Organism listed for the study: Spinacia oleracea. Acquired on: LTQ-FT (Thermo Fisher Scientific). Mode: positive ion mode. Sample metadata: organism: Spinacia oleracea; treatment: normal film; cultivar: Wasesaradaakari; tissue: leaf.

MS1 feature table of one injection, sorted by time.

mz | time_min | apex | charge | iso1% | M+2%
1208.772 | 21.13 | 1.1e4 | - | - | -
1139.657 | 21.13 | 1.1e4 | 1 | 63 | -
249.206 | 21.13 | 1.1e4 | - | - | -
833.237 | 21.13 | 9.3e3 | - | - | -
1208.150 | 21.16 | 1.6e4 | - | - | -
789.739 | 21.16 | 1.6e4 | - | - | -
924.174 | 21.16 | 1.6e4 | - | - | -
1123.682 | 21.16 | 1.5e4 | - | - | -
950.332 | 21.16 | 1.3e4 | - | - | -
614.267 | 21.20 | 2.2e4 | - | - | -
460.701 | 21.20 | 1.3e4 | - | - | -
668.278 | 21.23 | 2.7e4 | 1 | 42 | -
502.597 | 21.23 | 1.3e4 | - | - | -
381.036 | 21.23 | 8.8e3 | - | - | -
552.843 | 21.26 | 1.8e4 | - | - | -
484.186 | 21.26 | 1.1e4 | - | - | -
691.068 | 21.29 | 2.1e4 | - | - | -
789.789 | 21.29 | 1.6e4 | - | - | -
1201.386 | 21.29 | 1.4e4 | 1 | 63 | -
921.414 | 21.29 | 1.3e4 | - | - | -
656.220 | 21.29 | 1.2e4 | - | - | -
519.244 | 21.29 | 1.1e4 | - | - | -
639.298 | 21.29 | 9.7e3 | 3 | 114 | -
308.001 | 21.32 | 1.1e4 | - | - | -
610.142 | 21.35 | 2.6e4 | 1 | 30 | -
958.444 | 21.35 | 2.6e4 | 2 | 104 | -
905.337 | 21.35 | 2.0e4 | 1 | 67 | -
769.277 | 21.35 | 1.7e4 | 1 | 34 | -
412.218 | 21.38 | 1.7e4 | - | - | -
889.226 | 21.38 | 1.5e4 | 1 | 49 | -
610.272 | 21.38 | 1.4e4 | - | - | -
646.171 | 21.38 | 1.1e4 | - | - | -
269.139 | 21.38 | 9.7e3 | - | - | -
698.288 | 21.41 | 2.5e4 | 1 | 38 | -
443.119 | 21.41 | 1.8e4 | - | - | -
691.056 | 21.41 | 1.6e4 | - | - | -
789.773 | 21.41 | 1.5e4 | - | - | -
1248.327 | 21.44 | 1.1e4 | - | - | -
236.184 | 21.48 | 2.4e4 | - | - | -
471.151 | 21.48 | 2.2e4 | - | - | -
